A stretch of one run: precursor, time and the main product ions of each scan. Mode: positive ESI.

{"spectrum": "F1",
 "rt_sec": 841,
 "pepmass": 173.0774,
 "peak_list": [[173.0778,100],[110.9489,19],[130.0584,16],[133.9257,13],[148.9749,8],[140.9787,8],[151.9391,6],[116.1018,6]]}

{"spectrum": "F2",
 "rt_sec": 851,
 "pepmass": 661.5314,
 "peak_list": [[661.5361,100],[659.5094,15],[658.5587,8],[591.4726,8],[659.4546,7],[325.2160,6],[657.5258,6],[590.4690,5],[593.4912,4],[117.0890,4],[297.2766,4],[561.4472,4],[594.5189,4],[619.4061,4],[659.9966,4],[286.8611,4],[435.4197,4],[592.4540,4],[396.9755,3],[592.4924,3],[224.0958,3],[284.8992,3],[638.4479,3],[264.1627,3],[312.2110,3],[614.9324,3],[622.3476,3],[175.1247,3],[380.2463,3],[495.3476,3],[554.0610,3],[580.4918,3],[590.5037,3],[177.1139,3],[490.8689,3],[571.3584,3]]}

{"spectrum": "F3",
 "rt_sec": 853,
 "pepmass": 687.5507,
 "peak_list": [[687.5523,100],[685.5461,20],[545.4193,10],[684.5032,6],[263.1560,3],[621.5327,3],[532.8550,3],[264.1738,3],[538.4197,3],[653.5375,3],[634.4391,3],[679.3121,3],[634.4972,3],[247.1386,3],[668.1224,3],[684.5812,2],[124.0918,2],[480.8523,2],[634.1870,2],[685.4453,2],[145.9906,2],[164.9901,2],[266.1188,2],[487.4091,2],[643.4525,2],[683.6129,2],[101.0695,2],[677.5291,2],[564.4464,2],[627.5961,2],[667.7886,2],[251.1549,2],[308.3329,2],[338.2450,2],[550.6688,2],[633.5392,2]]}

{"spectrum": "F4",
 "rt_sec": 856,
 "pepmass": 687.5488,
 "peak_list": [[687.5521,100],[685.5378,20],[685.4295,4],[633.4797,3],[223.1366,3],[488.4106,2],[287.1508,2],[345.7679,2],[329.2450,2],[334.3365,2],[390.9911,2],[485.2371,2],[173.0685,2],[565.4502,2],[111.0897,2],[447.3010,2],[545.4139,2],[551.1145,2],[146.1024,2],[209.0702,2],[331.2088,2],[667.7941,2],[450.8488,1],[617.5165,1],[667.4312,1],[192.0751,1],[264.1458,1],[622.5101,1],[631.6689,1],[632.4728,1],[643.4030,1],[336.9717,1],[361.3114,1],[517.2396,1],[560.0546,1]]}

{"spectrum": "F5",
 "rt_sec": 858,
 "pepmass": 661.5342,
 "peak_list": [[661.5323,100],[659.5175,15],[658.5467,14],[591.4740,14],[592.4644,7],[421.3675,7],[101.0733,6],[263.1619,6],[461.4057,6],[344.9048,4],[324.2126,4],[308.8231,3],[590.8281,3],[658.4993,3],[450.3210,3],[363.9048,3],[521.4122,3],[659.3102,3],[524.3317,3],[142.9364,2],[566.3416,2],[657.5319,2],[109.0970,2],[658.4556,2],[252.8735,2],[269.2296,2],[389.2043,2],[569.5037,2],[659.4468,2],[226.9476,2],[306.2732,2],[641.5465,2],[659.9650,2],[339.1807,2],[558.4954,2],[374.2245,2]]}

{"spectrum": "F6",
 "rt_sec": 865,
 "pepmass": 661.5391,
 "peak_list": [[661.5355,100],[658.5494,37],[659.4929,21],[263.1584,14],[591.4743,14],[561.4462,8],[421.3596,8],[592.4709,7],[659.8871,7],[326.8777,6],[659.4497,6],[461.3855,6],[124.0850,5],[490.8773,5],[422.8900,5],[149.1305,5],[430.9278,5],[224.1303,5],[262.0567,4],[591.1249,4],[322.9377,4],[298.9379,4],[318.9213,4],[602.3864,4],[637.4960,4],[658.4191,4],[101.0711,3],[348.3300,3],[386.9728,3],[596.5080,3],[158.9601,3],[179.1402,3]]}

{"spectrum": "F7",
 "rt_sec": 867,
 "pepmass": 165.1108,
 "peak_list": [[165.1115,100],[148.0843,8],[149.0800,7],[137.9812,5],[147.0887,4],[145.9434,3],[146.1018,3]]}

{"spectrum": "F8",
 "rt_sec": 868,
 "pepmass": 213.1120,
 "peak_list": [[213.1127,100],[132.0682,17],[170.1982,14],[111.1162,14],[130.0823,14],[147.0400,11],[139.1071,8]]}

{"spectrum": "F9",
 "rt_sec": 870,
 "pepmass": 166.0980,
 "peak_list": [[166.0944,100],[124.0862,55],[148.0837,19],[121.0791,12],[125.0848,12],[109.0756,8],[123.0870,6],[149.0818,6],[150.0908,5],[108.0909,3]]}

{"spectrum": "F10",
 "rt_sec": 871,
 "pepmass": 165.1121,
 "peak_list": [[165.1111,100],[124.0870,32],[148.0872,26],[123.0963,17],[97.0828,8],[96.1028,6],[125.0718,6]]}

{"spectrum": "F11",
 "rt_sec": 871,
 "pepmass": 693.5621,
 "peak_list": [[693.5608,100],[634.4534,5],[691.5654,4],[691.4670,4],[689.5646,4],[691.4343,3],[690.5720,3],[226.9459,2],[420.8825,2],[353.2727,2],[556.8592,2],[633.4793,2],[101.0945,2],[395.7566,2],[559.5258,2],[636.4521,2],[352.7914,1],[362.9136,1],[389.1861,1],[597.6738,1],[690.2388,1],[612.4026,1],[252.8709,1],[192.8683,1],[225.0766,1],[354.8478,1],[633.3971,1],[667.4455,1],[392.7202,1],[624.8398,1],[133.9901,1],[338.2759,1],[263.1579,1],[82.9453,1],[162.9927,1],[348.7906,1]]}

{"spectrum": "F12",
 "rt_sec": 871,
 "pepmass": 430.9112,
 "peak_list": [[226.9495,100],[158.9616,39],[90.9762,31],[429.3630,15],[184.8856,14],[126.9938,10],[145.9400,9],[244.9367,8],[362.9420,8],[429.3963,8],[428.1154,7],[361.0035,6],[149.0969,6],[137.0980,6],[294.9290,6],[304.1848,6],[267.0551,5],[362.8608,5],[293.0500,5],[191.1067,5],[100.0728,4],[159.9646,4],[170.9605,4],[202.8998,4],[363.2448,4],[166.0949,4],[429.2188,4],[429.3263,4],[315.1879,4],[352.9521,4],[428.1628,4],[428.3383,4],[429.0329,3],[429.2658,3]]}

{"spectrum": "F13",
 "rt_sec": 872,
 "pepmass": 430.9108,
 "peak_list": [[226.9492,100],[158.9627,30],[362.9174,15],[90.9772,11],[226.9149,10],[429.3084,10],[227.9572,9],[159.1256,8],[163.0005,7],[175.0332,7],[428.3169,7],[399.1992,6],[305.1856,6],[184.8903,5],[206.8893,5],[293.0974,5],[319.9200,5],[367.1479,5],[185.8901,5],[294.9301,5],[230.8747,4],[306.8968,4],[389.1227,4],[163.0761,4],[321.3215,3],[184.8286,3]]}

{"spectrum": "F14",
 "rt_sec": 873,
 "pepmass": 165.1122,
 "peak_list": [[124.0884,100],[83.0585,27],[135.0883,25],[148.0842,21],[123.0898,20],[118.0542,17],[125.0917,15],[148.1101,12],[120.0756,10],[121.9733,9]]}

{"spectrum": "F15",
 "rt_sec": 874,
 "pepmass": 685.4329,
 "peak_list": [[685.4323,100],[583.3794,2],[648.4144,2],[683.2541,2],[683.5557,2],[667.4552,2],[677.2745,2],[627.5105,2],[362.6559,2],[663.1097,1],[124.0824,1],[184.8862,1],[503.5782,1],[496.7365,1],[263.1531,1],[331.1985,1],[352.1563,1],[621.3920,1],[233.1688,1],[485.0184,1],[282.8929,1],[101.0704,1],[420.8868,1],[543.4442,1],[549.2923,1],[410.8545,1]]}

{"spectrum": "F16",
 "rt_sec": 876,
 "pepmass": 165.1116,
 "peak_list": [[165.1094,100],[124.0837,21],[123.0909,11],[148.0840,11],[119.9704,7],[124.1155,6],[122.0734,6],[118.9657,5],[147.0897,5],[136.0861,5],[107.0559,2]]}

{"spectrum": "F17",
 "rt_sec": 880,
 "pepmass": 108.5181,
 "peak_list": [[98.0154,100],[98.9862,87],[106.0180,52],[89.0050,50],[91.0307,48],[97.0082,47],[107.0122,43],[88.0031,38],[99.0030,22]]}

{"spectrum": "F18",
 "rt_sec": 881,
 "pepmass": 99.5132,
 "peak_list": [[97.0110,100],[98.0078,31],[88.0059,14],[89.0028,13],[79.0012,7],[95.1261,6],[91.0133,6],[84.9476,4],[83.9969,4],[92.0027,3]]}

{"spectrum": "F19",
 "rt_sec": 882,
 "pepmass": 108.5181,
 "peak_list": [[98.0146,100],[87.0052,75],[97.0105,67],[96.0130,38],[106.0170,34],[105.0127,17],[95.0136,14],[77.0048,14],[84.0002,14],[86.0076,11],[88.0062,10],[98.8718,8]]}

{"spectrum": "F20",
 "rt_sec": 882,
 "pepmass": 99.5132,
 "peak_list": [[97.0109,100],[88.0049,37],[98.0095,13],[96.0145,6],[78.9994,4],[83.9987,3],[74.9409,3],[97.0609,2],[79.9992,2],[96.9386,2]]}

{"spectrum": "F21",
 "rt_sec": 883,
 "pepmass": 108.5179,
 "peak_list": [[87.0061,100],[96.0105,41],[98.0137,39],[86.0062,13],[97.0097,10],[105.0178,9],[95.0145,6],[101.0219,5],[78.9995,4],[100.0109,4],[90.9481,3],[81.9386,3],[88.0262,3],[88.9539,3],[104.0361,3],[88.0786,2]]}

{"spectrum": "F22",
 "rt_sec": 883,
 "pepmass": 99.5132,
 "peak_list": [[97.0098,100],[87.0076,34],[88.0061,25],[98.0066,16],[96.0101,13],[89.0023,9],[77.9991,5],[92.0289,4],[91.0098,4],[92.0094,3],[89.9505,2],[79.0195,2],[96.9829,2],[79.9984,2]]}

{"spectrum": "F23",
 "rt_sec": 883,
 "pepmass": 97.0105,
 "peak_list": [[87.0059,100],[86.0060,15],[95.0081,13]]}

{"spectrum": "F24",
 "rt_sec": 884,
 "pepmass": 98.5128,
 "peak_list": [[96.0099,100],[87.0044,88],[97.0105,29],[88.0052,13],[86.0069,11],[90.9491,11],[95.0121,8],[78.0003,7],[89.0129,3],[79.0007,3],[90.0128,3]]}

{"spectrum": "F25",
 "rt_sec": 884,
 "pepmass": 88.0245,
 "peak_list": [[86.0073,100],[78.0016,42],[82.9979,13]]}

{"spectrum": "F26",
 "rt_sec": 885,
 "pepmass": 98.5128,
 "peak_list": [[87.0052,100],[96.0102,70],[97.0104,13],[78.0004,8],[90.9481,8],[88.0060,8],[95.0103,6],[86.0043,4],[88.9545,3]]}

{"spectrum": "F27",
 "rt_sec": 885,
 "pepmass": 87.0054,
 "peak_list": [[87.0055,100],[78.0029,31],[77.0011,28],[84.0143,27]]}

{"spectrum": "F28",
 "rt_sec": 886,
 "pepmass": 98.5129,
 "peak_list": [[96.0102,100],[87.0054,94],[78.0010,13],[86.0078,12],[97.0070,10],[95.0121,7],[82.9970,4],[90.9476,3],[90.0106,3]]}

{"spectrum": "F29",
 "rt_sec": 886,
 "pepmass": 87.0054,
 "peak_list": [[87.0067,100],[84.0159,21],[74.9370,16]]}

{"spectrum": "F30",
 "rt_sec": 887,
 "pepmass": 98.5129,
 "peak_list": [[87.0053,100],[96.0098,89],[78.0010,16],[90.9478,13],[97.0114,8],[86.0080,7],[95.0124,5],[88.0072,3],[88.9543,3],[82.9982,2]]}

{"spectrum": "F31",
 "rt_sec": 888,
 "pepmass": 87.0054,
 "peak_list": [[87.0068,100],[85.0055,45],[84.0137,16]]}

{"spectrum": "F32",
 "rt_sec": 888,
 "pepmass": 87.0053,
 "peak_list": [[87.0055,100],[77.0037,9]]}

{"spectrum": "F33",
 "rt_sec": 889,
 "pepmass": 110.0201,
 "peak_list": [[87.0053,100],[96.0100,70],[99.0140,31],[78.0004,12],[98.0149,10],[105.0147,9],[86.0072,7],[95.0127,6],[97.0093,5],[99.9482,4],[110.0206,2],[106.0163,2],[90.9481,2]]}

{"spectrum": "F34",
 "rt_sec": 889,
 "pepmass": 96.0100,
 "peak_list": [[86.0071,100],[93.0222,64],[87.0048,50],[94.0131,45],[76.9983,24],[81.9979,22]]}

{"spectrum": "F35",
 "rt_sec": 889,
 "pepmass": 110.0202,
 "peak_list": [[87.0056,100],[96.0101,66],[99.0141,34],[78.0007,11],[98.0146,9],[105.0151,7],[86.0074,6],[95.0126,5],[97.0108,5],[99.9497,4],[88.0061,3],[110.0207,3],[90.9495,2],[108.0186,2]]}

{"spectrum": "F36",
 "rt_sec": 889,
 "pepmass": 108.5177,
 "peak_list": [[87.0053,100],[96.0101,64],[78.0002,12],[86.0088,6],[105.0153,6],[95.0130,3],[99.9500,3]]}

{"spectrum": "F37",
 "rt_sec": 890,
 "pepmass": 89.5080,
 "peak_list": [[87.0053,100],[86.0077,12],[78.0005,9]]}

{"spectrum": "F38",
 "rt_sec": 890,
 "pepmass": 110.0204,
 "peak_list": [[87.0052,100],[96.0101,67],[99.0141,32],[98.0149,16],[78.0004,9],[105.0146,8],[86.0077,8],[88.0060,5],[95.0122,4],[97.0100,3],[99.9497,3],[108.0189,3]]}

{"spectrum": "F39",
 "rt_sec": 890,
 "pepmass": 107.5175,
 "peak_list": [[86.0076,100],[95.0131,78],[93.0204,37],[96.0107,29],[98.0158,27],[105.0297,25],[77.0002,16],[87.0016,13],[97.9590,10],[89.0101,10],[94.0955,9],[84.0172,9],[95.0332,8],[105.0150,7],[104.0140,7],[82.9792,4],[98.9509,4]]}

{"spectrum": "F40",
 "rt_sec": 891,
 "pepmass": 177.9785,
 "peak_list": [[149.0115,100],[131.0005,51],[159.9686,40],[125.9603,31],[119.0498,29],[165.9771,29],[100.9954,27],[137.9647,27],[164.9826,26],[148.9774,26],[172.9721,26],[84.9599,24],[133.9740,24],[148.9079,23],[155.9703,22],[162.9792,22],[163.9813,20],[135.9529,19],[153.9288,19],[112.9893,17],[115.9804,16],[118.9430,16],[132.9912,16],[159.0019,16],[120.0530,15],[150.9847,15],[134.9532,13],[167.0169,13],[121.9566,11]]}

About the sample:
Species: Mus musculus
Mass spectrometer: maXis
Preparation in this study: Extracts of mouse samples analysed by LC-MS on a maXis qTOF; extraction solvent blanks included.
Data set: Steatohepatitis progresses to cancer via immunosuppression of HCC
